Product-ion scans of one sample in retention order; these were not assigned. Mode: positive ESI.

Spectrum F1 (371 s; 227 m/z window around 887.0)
strong (>30%): 85.0353 91.0625 112.8959 142.9388 164.9209 180.8948 196.1696 198.1853 249.1573
medium (5-30%): 227.1754

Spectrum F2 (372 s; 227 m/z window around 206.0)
strong (>30%): 100.1156
medium (5-30%): 55.0546 59.0607 81.0773 83.0931 101.1179 198.1854
weak (<5%): 98.0999 116.1071 180.1749

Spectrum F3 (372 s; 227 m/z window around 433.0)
strong (>30%): 100.1156 198.1854 227.1756 249.1575
medium (5-30%): 55.0546 81.0773 83.0931 89.0659 130.1592 228.1792

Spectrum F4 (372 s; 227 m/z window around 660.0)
strong (>30%): 100.1156 182.1543 198.1855 227.1757 249.1576 599.4023 621.3843
medium (5-30%): 55.0546 81.0774 111.0442

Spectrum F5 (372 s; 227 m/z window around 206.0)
strong (>30%): 100.1155
medium (5-30%): 55.0546 59.0607 81.0773 83.0931 101.1178 198.1853
weak (<5%): 79.0591 98.0999 180.1748

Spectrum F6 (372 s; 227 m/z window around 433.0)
strong (>30%): 55.0546 100.1156 198.1854 227.1756 249.1575
medium (5-30%): 81.0773 83.0931 89.0658 130.1592 228.1792

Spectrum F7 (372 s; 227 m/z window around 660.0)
strong (>30%): 100.1156 182.1543 198.1855 227.1756 249.1577 599.4023 621.3841
medium (5-30%): 55.0546 81.0774 111.0442

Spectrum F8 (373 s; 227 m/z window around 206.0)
strong (>30%): 100.1156
medium (5-30%): 55.0546 59.0607 81.0773 83.0931 101.1179 198.1854
weak (<5%): 98.0999 116.1072 180.1749

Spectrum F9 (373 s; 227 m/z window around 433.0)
strong (>30%): 55.0546 100.1156 198.1855 227.1756 249.1575
medium (5-30%): 81.0774 83.0932 89.0659 130.1592 228.1792

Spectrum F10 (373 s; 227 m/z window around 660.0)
strong (>30%): 100.1156 182.1543 198.1855 227.1757 249.1577 599.4022 621.3843
medium (5-30%): 81.0774 111.0443 600.4053

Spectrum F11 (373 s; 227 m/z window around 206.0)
strong (>30%): 100.1156
medium (5-30%): 55.0546 59.0607 81.0773 83.0931 101.1179 198.1854
weak (<5%): 98.0999 116.1071 180.1749

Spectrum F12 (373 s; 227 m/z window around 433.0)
strong (>30%): 55.0546 100.1156 198.1855 227.1756 249.1576
medium (5-30%): 81.0774 83.0932 89.0659 130.1592 228.1794

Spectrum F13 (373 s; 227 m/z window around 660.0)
strong (>30%): 100.1156 182.1543 198.1855 249.1577 599.4023 621.3841
medium (5-30%): 81.0774 83.0932 111.0443 227.1756

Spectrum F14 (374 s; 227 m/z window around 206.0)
strong (>30%): 100.1156
medium (5-30%): 55.0546 59.0607 81.0773 83.0931 101.1179 198.1855
weak (<5%): 98.0999 116.1072 180.1749

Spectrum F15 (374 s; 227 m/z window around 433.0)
strong (>30%): 55.0546 100.1156 198.1855 227.1756 249.1576
medium (5-30%): 81.0774 83.0932 89.0659 130.1592 228.1794

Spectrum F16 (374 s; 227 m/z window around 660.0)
strong (>30%): 100.1156 182.1543 198.1855 249.1577 599.4020 621.3840
medium (5-30%): 55.0546 81.0774 83.0932 227.1757

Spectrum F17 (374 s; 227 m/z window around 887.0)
strong (>30%): 85.0354 91.0627 111.0444 112.8959 142.9387 158.9129 164.9208 180.8949 198.1855
medium (5-30%): 196.1702

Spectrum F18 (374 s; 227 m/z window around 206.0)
strong (>30%): 100.1156
medium (5-30%): 55.0546 59.0607 81.0773 83.0931 101.1178 198.1854
weak (<5%): 79.0591 98.0999 116.1071

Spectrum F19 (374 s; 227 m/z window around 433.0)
strong (>30%): 55.0546 100.1156 198.1854 227.1756 249.1575
medium (5-30%): 81.0773 83.0931 130.1592 199.1889 228.1792

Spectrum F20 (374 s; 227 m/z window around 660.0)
strong (>30%): 100.1156 198.1855 249.1577
medium (5-30%): 81.0774 83.0932 182.1543 199.1889 227.1757 599.4024 621.3842

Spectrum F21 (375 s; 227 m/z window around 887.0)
strong (>30%): 112.8959 142.9388 164.9208 180.8949 198.1856
medium (5-30%): 85.0352 91.0626 95.0534 111.0442 196.1696

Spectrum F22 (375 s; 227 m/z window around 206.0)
strong (>30%): 100.1155 198.1853
medium (5-30%): 55.0546 59.0607 81.0773 83.0931 101.1178 116.1071
weak (<5%): 98.0999 199.1890

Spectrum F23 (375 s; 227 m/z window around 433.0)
strong (>30%): 55.0546 100.1155 198.1853 227.1755 249.1574
medium (5-30%): 81.0773 83.0931 130.1591 199.1888 228.1791

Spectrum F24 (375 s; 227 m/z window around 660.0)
strong (>30%): 198.1855
medium (5-30%): 81.0774 83.0931 100.1156 182.1543 199.1889 227.1756 249.1576 599.4019 621.3837

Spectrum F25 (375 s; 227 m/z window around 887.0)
strong (>30%): 112.8959 142.9389 164.9207 180.8949 198.1855
medium (5-30%): 81.0409 85.0353 111.0442 145.0498 196.1697

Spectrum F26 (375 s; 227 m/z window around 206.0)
strong (>30%): 100.1155 198.1853
medium (5-30%): 55.0546 81.0773 83.0931 98.0998 101.1178 116.1071
weak (<5%): 59.0607 79.0591

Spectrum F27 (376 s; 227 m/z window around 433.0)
strong (>30%): 198.1854 227.1755
medium (5-30%): 55.0546 81.0773 83.0931 100.1156 130.1591 199.1889 228.1791 249.1575

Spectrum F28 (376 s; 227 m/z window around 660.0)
strong (>30%): 198.1855
medium (5-30%): 81.0773 83.0931 100.1156 111.0442 182.1543 199.1889 249.1575 599.4021 621.3837

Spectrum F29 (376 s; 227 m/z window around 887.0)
strong (>30%): 142.9388 164.9209 198.1855
medium (5-30%): 85.0353 91.0627 95.0536 112.8958 158.9124 180.8947 196.1698

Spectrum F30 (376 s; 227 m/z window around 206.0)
strong (>30%): 100.1155 198.1853
medium (5-30%): 55.0546 81.0773 83.0931 98.0998 101.1178 116.1071 199.1889
weak (<5%): 79.0591

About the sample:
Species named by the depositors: Air samples (PM2.5)
Acquired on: Q Exactive HF-X
Preparation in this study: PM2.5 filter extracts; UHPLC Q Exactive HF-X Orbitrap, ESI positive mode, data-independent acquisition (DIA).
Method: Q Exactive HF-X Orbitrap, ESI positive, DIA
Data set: MCOH LC-Orbitrap HRMS ESI+ POC Dataset
Repository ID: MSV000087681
